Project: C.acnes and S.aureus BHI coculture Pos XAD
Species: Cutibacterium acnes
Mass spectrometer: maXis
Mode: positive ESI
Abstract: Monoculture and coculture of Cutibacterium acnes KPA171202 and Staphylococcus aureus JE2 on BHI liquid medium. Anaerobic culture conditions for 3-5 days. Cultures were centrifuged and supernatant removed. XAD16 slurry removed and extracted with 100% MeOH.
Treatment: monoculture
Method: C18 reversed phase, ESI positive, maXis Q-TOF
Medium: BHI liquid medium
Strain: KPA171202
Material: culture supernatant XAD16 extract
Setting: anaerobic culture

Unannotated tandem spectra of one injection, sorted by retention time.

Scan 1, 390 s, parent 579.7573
mz,intensity
397.207,11
330.166,7
312.155,10
284.125,16
214.118,25
201.122,14
186.123,100
169.097,14
155.079,7
141.103,12

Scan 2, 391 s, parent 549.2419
mz,intensity
547.273,47
533.236,18
438.163,19
258.107,24
244.094,17
241.083,29
230.159,15
230.114,14
229.153,100
213.085,15

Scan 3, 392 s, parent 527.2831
mz,intensity
455.266,20
342.183,20
297.142,38
283.108,19
255.112,56
245.112,100
229.152,37
227.114,20
217.130,22
120.079,19

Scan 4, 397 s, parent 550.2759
mz,intensity
365.218,20
359.157,32
337.224,32
252.133,29
231.118,15
230.113,100
213.084,13
183.148,27
155.082,25
136.074,13

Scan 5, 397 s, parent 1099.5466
mz,intensity
596.337,7
595.329,31
594.326,100
366.220,17
365.217,78
359.157,12
338.225,8
337.224,40
252.135,9
230.113,20

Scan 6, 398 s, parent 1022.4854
mz,intensity
1022.481,100
925.498,23
924.501,36
595.343,33
496.277,51
397.205,16
383.197,18
284.121,25
245.109,25
244.127,18

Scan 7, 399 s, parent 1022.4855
mz,intensity
1022.480,100
925.506,20
924.508,42
724.388,17
595.340,36
496.277,43
468.287,22
397.206,30
383.194,30
245.113,20

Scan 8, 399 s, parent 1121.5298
mz,intensity
1121.532,100
781.465,22
595.322,23
594.325,22
583.324,20
344.176,14
337.218,15
244.126,14
230.114,27
229.154,15

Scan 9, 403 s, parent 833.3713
mz,intensity
411.188,48
383.192,13
260.123,100
245.113,13
244.129,20
225.122,18
197.127,15
185.088,15
159.076,11
136.078,14

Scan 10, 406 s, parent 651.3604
mz,intensity
440.248,15
309.179,19
309.145,16
245.129,11
244.129,64
230.158,15
229.154,100
212.103,47
184.108,16
147.076,10

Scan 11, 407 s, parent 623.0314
mz,intensity
623.030,100
558.016,30
541.007,13
540.006,99
477.986,41
475.993,28
455.991,21
415.968,16
413.977,17
393.969,25

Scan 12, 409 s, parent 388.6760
mz,intensity
340.153,13
225.122,26
204.108,12
203.102,100
198.131,10
197.129,89
188.145,13
185.091,11
159.076,26
136.075,58
